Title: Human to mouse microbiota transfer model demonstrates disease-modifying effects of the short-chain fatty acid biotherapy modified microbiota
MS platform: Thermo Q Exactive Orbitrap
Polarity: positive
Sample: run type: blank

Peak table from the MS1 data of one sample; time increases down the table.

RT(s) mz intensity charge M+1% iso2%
491 224.186 8.6e4 - - -
493 103.050 4.0e5 - - -
493 252.049 9.0e4 - - -
493 314.180 9.0e4 - - -
494 659.369 2.0e5 - - -
494 212.062 1.9e5 - - -
494 340.191 1.7e5 - - -
494 195.114 1.2e5 - - -
494 805.353 1.0e5 - - -
495 149.118 1.4e5 - - -
495 159.150 1.3e5 - - -
495 226.129 9.9e4 - - -
495 99.055 9.4e4 - - -
496 343.155 1.2e5 - - -
496 141.066 1.1e5 - - -
497 229.155 1.1e5 - - -
498 489.135 1.5e5 - - -
498 156.114 1.1e5 - - -
498 307.213 9.7e4 - - -
499 144.175 1.4e5 - - -
499 173.129 1.0e5 - - -
499 209.103 9.8e4 - - -
499 252.159 9.4e4 - - -
501 453.278 1.6e5 - - -
501 227.152 1.3e5 - - -
502 353.207 9.2e4 - - -
503 137.060 1.7e5 - - -
503 230.159 1.3e5 - - -
504 758.822 1.2e5 - - -
504 449.194 1.1e5 - - -
504 244.191 8.7e4 - - -
505 340.226 2.1e5 - - -
505 155.107 9.4e4 - - -
506 314.281 1.6e5 - - -
506 384.222 1.0e5 - - -
506 196.097 9.0e4 - - -
507 100.112 1.7e5 - - -
507 113.090 1.3e5 - - -
507 140.071 9.4e4 - - -
508 190.144 1.0e5 - - -
508 332.258 9.8e4 - - -
508 354.181 9.7e4 - - -
508 663.850 9.3e4 - - -
508 90.055 8.9e4 - - -
509 137.082 1.4e5 - - -
509 131.082 1.1e5 - - -
509 157.098 1.0e5 - - -
509 256.139 9.9e4 - - -
509 182.082 9.9e4 - - -
509 215.114 8.8e4 - - -
511 116.107 1.0e5 - - -
511 149.060 9.2e4 - - -
511 110.060 8.8e4 - - -
512 170.964 1.1e5 - - -
512 546.796 9.5e4 - - -
512 119.090 8.9e4 - - -
513 212.063 1.2e5 - - -
513 340.339 1.2e5 - - -
513 147.984 8.6e4 - - -
513 340.192 1.5e5 - - -
513 348.257 9.3e4 - - -
513 372.311 9.0e4 - - -
513 356.857 8.8e4 - - -
514 349.767 1.4e5 - - -
514 203.107 9.2e4 - - -
514 128.944 8.8e4 - - -
515 440.831 1.0e5 - - -
515 120.066 9.4e4 - - -
515 1136.743 8.6e4 - - -
516 89.107 9.9e4 - - -
516 601.848 9.2e4 - - -
516 106.086 9.2e4 - - -
517 173.081 1.0e5 - - -
518 621.857 1.1e5 - - -
518 179.107 9.8e4 - - -
519 1052.760 9.8e4 - - -
520 453.410 1.4e5 - - -
520 164.067 9.6e4 - - -
520 202.130 8.9e4 - - -
520 144.102 8.8e4 - - -
521 201.103 1.1e5 - - -
521 705.841 8.9e4 - - -
522 95.061 2.7e5 - - -
522 105.074 9.2e4 - - -
522 946.793 8.9e4 - - -
523 340.226 2.2e5 - - -
523 199.170 9.6e4 - - -
524 179.118 1.4e5 - - -
524 297.243 1.2e5 - - -
524 168.077 9.5e4 - - -
524 592.831 9.3e4 - - -
525 212.061 2.5e5 - - -
525 822.794 1.2e5 - - -
525 253.156 1.0e5 - - -
526 191.133 1.9e5 - - -
526 228.232 1.0e5 - - -
526 197.129 9.8e4 - - -
526 183.066 9.7e4 - - -
527 358.894 1.2e5 - - -
527 147.085 9.6e4 - - -
527 275.174 9.0e4 - - -
527 194.093 8.8e4 - - -
528 340.190 2.8e5 - - -
528 150.027 1.4e5 - - -
528 227.199 1.1e5 - - -
529 372.044 2.0e5 - - -
529 128.107 9.4e4 - - -
529 211.108 9.3e4 - - -
529 280.165 8.9e4 - - -
530 455.186 2.9e5 - - -
530 434.045 1.5e5 - - -
530 685.991 1.3e5 - - -
530 156.114 9.9e4 - - -
530 120.102 9.7e4 - - -
530 112.051 9.1e4 - - -
530 306.073 3.6e5 - - -
530 213.179 1.5e5 - - -
530 285.125 1.4e5 - - -
530 456.028 1.1e5 - - -
530 200.176 1.0e5 - - -
530 227.152 1.0e5 - - -
530 238.144 9.9e4 - - -
530 196.097 9.2e4 - - -
530 166.097 8.8e4 - - -
531 279.159 2.9e5 - - -
531 412.038 1.3e5 - - -
531 236.092 9.1e4 - - -
532 443.225 3.2e5 1 25 -
532 256.129 2.1e5 - - -
532 212.123 1.7e5 - - -
532 325.180 1.2e5 - - -
532 465.207 1.1e5 - - -
532 288.109 1.0e5 - - -
532 211.181 9.4e4 - - -
533 222.094 3.7e5 - - -
533 433.204 2.8e5 - - -
533 360.182 1.1e5 - - -
533 86.060 1.1e5 - - -
534 222.079 3.5e5 - - -
534 158.118 1.0e5 - - -
534 185.129 1.0e5 - - -
534 143.082 8.9e4 - - -
535 212.139 1.4e5 - - -
535 116.107 9.7e4 - - -
535 199.109 9.4e4 - - -
535 130.143 9.0e4 - - -
536 202.108 9.0e4 - - -
536 268.191 8.9e4 - - -
536 332.187 8.8e4 - - -
537 222.087 1.6e5 - - -
537 238.192 1.3e5 - - -
537 235.913 1.2e5 - - -
537 643.840 1.1e5 - - -
537 226.192 1.1e5 - - -
537 206.155 1.0e5 - - -
537 348.258 9.2e4 - - -
538 166.051 2.8e5 - - -
538 462.851 1.7e5 - - -
538 270.170 1.6e5 - - -
538 320.172 8.8e4 - - -
540 100.112 2.2e5 - - -
540 413.791 1.6e5 - - -
541 128.943 8.7e4 - - -
542 99.055 1.4e5 - - -
542 130.166 9.4e4 - - -
542 197.129 9.1e4 - - -
542 252.159 9.0e4 - - -
542 290.885 8.7e4 - - -
542 319.140 8.7e4 - - -
543 130.170 1.2e5 - - -
543 106.086 8.9e4 - - -
544 354.181 1.2e5 - - -
544 302.566 1.1e5 - - -
544 747.830 9.8e4 - - -
545 103.069 1.3e5 - - -
545 452.358 1.2e5 - - -
546 101.107 1.9e5 - - -
546 210.124 1.3e5 - - -
546 498.343 1.1e5 - - -
546 172.087 1.1e5 - - -
546 434.191 9.7e4 - - -
547 315.134 1.4e5 - - -
547 201.118 1.1e5 - - -
547 195.066 1.0e5 - - -
547 212.063 1.6e5 - - -
547 86.060 1.1e5 - - -
548 172.170 1.2e5 - - -
548 237.196 1.2e5 - - -
548 226.192 9.2e4 - - -
548 199.108 8.9e4 - - -
550 300.707 2.1e5 - - -
550 342.266 1.2e5 - - -
550 340.316 1.1e5 - - -
550 130.123 1.1e5 - - -
550 178.100 9.4e4 - - -
551 156.077 3.4e5 - - -
551 223.156 3.0e5 - - -
551 145.097 2.3e5 - - -
551 231.134 1.9e5 - - -
551 115.087 1.9e5 - - -
551 166.098 1.8e5 - - -
551 157.098 1.7e5 - - -
551 218.103 1.6e5 - - -
551 142.098 1.5e5 - - -
551 182.103 1.5e5 - - -
551 131.082 1.4e5 - - -
551 202.119 1.4e5 - - -
551 206.103 1.3e5 - - -
551 156.113 1.3e5 - - -
551 168.113 1.3e5 - - -
551 215.123 1.1e5 - - -
551 182.166 1.1e5 - - -
551 227.152 1.1e5 - - -
551 209.103 1.0e5 - - -
551 147.984 1.0e5 - - -
551 192.126 9.7e4 - - -
551 182.154 9.5e4 - - -
551 221.117 9.3e4 - - -
551 245.150 9.1e4 - - -
551 190.050 8.8e4 - - -
552 132.102 3.6e5 - - -
553 340.303 2.8e5 - - -
553 340.226 2.2e5 - - -
553 202.108 1.1e5 - - -
553 224.092 1.1e5 - - -
553 128.964 1.0e5 - - -
553 125.108 9.3e4 - - -
553 354.182 9.2e4 - - -
553 288.109 9.0e4 - - -
554 212.129 2.6e5 - - -
554 579.865 1.3e5 - - -
554 249.158 9.1e4 - - -
555 360.182 1.1e5 - - -
555 90.055 1.0e5 - - -
555 141.066 9.8e4 - - -
555 155.129 8.6e4 - - -
556 462.350 3.1e5 - - -
556 229.139 1.0e5 - - -
556 679.573 9.4e4 - - -
556 307.213 9.3e4 - - -
557 842.803 1.5e5 - - -
557 137.046 1.1e5 - - -
557 717.830 8.9e4 - - -
558 212.140 1.6e5 - - -
558 926.786 9.6e4 - - -
559 193.119 1.1e5 - - -
559 206.155 1.1e5 - - -
559 238.181 9.3e4 - - -
559 293.161 9.0e4 - - -
560 175.080 1.1e5 - - -
560 357.283 1.0e5 - - -
560 698.791 1.0e5 - - -
560 431.183 8.8e4 - - -
561 355.223 3.9e5 - - -
561 509.277 1.4e5 - - -
561 148.040 1.1e5 - - -
561 227.152 1.0e5 - - -
561 546.796 9.8e4 - - -
561 179.107 8.9e4 - - -
562 853.794 1.4e5 - - -
562 304.249 9.4e4 - - -
563 440.830 1.5e5 - - -
563 290.885 1.1e5 - - -
563 212.112 2.1e5 - - -
563 453.278 1.4e5 - - -
563 128.944 1.2e5 - - -
563 202.119 1.2e5 - - -
563 340.719 1.2e5 - - -
563 373.185 1.2e5 - - -
563 255.146 1.0e5 - - -
563 183.066 1.0e5 - - -
563 136.062 9.8e4 - - -
564 212.129 2.3e5 - - -
564 212.079 1.8e5 - - -
564 264.146 9.4e4 - - -
565 198.186 1.3e5 - - -
565 212.123 1.3e5 - - -
565 199.170 1.0e5 - - -
565 348.774 9.9e4 - - -
565 1114.759 9.5e4 - - -
566 210.150 1.5e5 - - -
566 210.197 1.1e5 - - -
566 180.044 8.7e4 - - -
567 226.129 1.3e5 - - -
567 614.811 1.2e5 - - -
567 413.862 9.9e4 - - -
567 288.109 8.8e4 - - -
568 592.831 1.2e5 - - -
568 277.731 1.2e5 - - -
568 401.248 1.1e5 - - -
568 121.966 9.9e4 - - -
569 212.056 1.5e5 - - -
569 340.204 1.1e5 - - -
569 413.791 1.1e5 - - -
569 453.450 9.9e4 - - -
570 640.833 1.1e5 - - -
570 157.170 1.1e5 - - -
570 179.107 8.6e4 - - -
571 499.329 2.2e5 1 39 -
571 340.226 2.0e5 - - -
571 530.829 1.2e5 - - -
571 340.315 1.2e5 - - -
571 227.199 1.0e5 - - -
571 356.225 9.9e4 - - -
571 370.234 8.7e4 - - -
571 658.778 8.7e4 - - -
573 853.793 1.2e5 - - -
574 685.830 1.9e5 - - -
574 1220.722 1.1e5 - - -
574 229.138 9.5e4 - - -
575 342.266 1.4e5 - - -
575 200.176 9.8e4 - - -
575 137.060 9.1e4 - - -
576 127.087 1.1e5 - - -
577 453.278 1.4e5 - - -
578 274.140 2.5e5 - - -
578 288.108 1.1e5 - - -
578 182.155 1.0e5 - - -
578 197.129 9.5e4 - - -
578 146.118 9.5e4 - - -
578 211.109 9.4e4 - - -
578 546.796 9.4e4 - - -
579 166.089 3.2e5 - - -
579 789.820 1.3e5 - - -
579 226.937 1.0e5 - - -
579 228.087 9.8e4 - - -
579 185.129 9.4e4 - - -
580 413.791 1.3e5 - - -
580 212.176 1.1e5 - - -
580 348.774 1.1e5 - - -
580 105.074 9.8e4 - - -
580 173.129 8.6e4 - - -
580 245.150 8.6e4 - - -
581 142.117 2.1e5 - - -
581 212.062 1.9e5 - - -
581 453.410 1.4e5 - - -
581 129.066 1.2e5 - - -
582 212.135 1.3e5 - - -
582 192.114 1.1e5 - - -
582 128.963 1.1e5 - - -
582 250.190 1.0e5 - - -
583 100.112 2.1e5 - - -
583 168.066 1.2e5 - - -
583 183.102 1.1e5 - - -
583 229.155 1.1e5 - - -
583 86.060 9.9e4 - - -
583 166.108 9.7e4 - - -
583 340.179 9.4e4 - - -
584 255.098 1.4e5 - - -
584 173.081 1.1e5 - - -
584 174.113 9.3e4 - - -
584 372.311 8.7e4 - - -
585 212.068 1.4e5 - - -
585 198.136 1.4e5 - - -
585 290.208 9.9e4 - - -
585 304.248 9.7e4 - - -
586 926.788 8.9e4 - - -
586 137.046 8.7e4 - - -
587 213.178 1.3e5 - - -
588 165.055 1.5e5 - - -
588 163.133 9.9e4 - - -
588 224.186 9.9e4 - - -
589 235.689 2.4e5 - - -
589 559.857 1.1e5 - - -
589 319.896 1.0e5 - - -
589 203.956 9.6e4 - - -
590 453.278 1.5e5 - - -
590 176.140 1.1e5 - - -
590 253.155 1.1e5 - - -
590 279.232 9.2e4 - - -
591 306.168 1.6e5 - - -
591 614.809 1.0e5 - - -
591 211.144 1.0e5 - - -
591 334.867 9.2e4 - - -
592 260.070 3.6e5 - - -
592 198.096 1.8e5 - - -
592 176.089 1.2e5 - - -
592 147.984 1.0e5 - - -
593 158.090 1.3e5 - - -
593 131.082 9.1e4 - - -
593 192.126 8.8e4 - - -
594 111.081 3.1e5 - - -
594 128.102 2.1e5 - - -
594 326.042 1.3e5 - - -
594 212.140 1.1e5 - - -
594 212.016 8.8e4 - - -
594 100.076 4.3e5 - - -
594 220.078 3.2e5 - - -
594 100.039 1.5e5 - - -
594 140.080 1.3e5 - - -
594 167.092 1.1e5 - - -
594 227.153 1.1e5 - - -
594 116.107 1.0e5 - - -
594 679.452 9.5e4 - - -
594 110.060 9.5e4 - - -
594 124.086 8.7e4 - - -
595 199.217 2.8e5 - - -
595 128.107 1.4e5 - - -
595 89.107 1.1e5 - - -
595 636.792 9.9e4 - - -
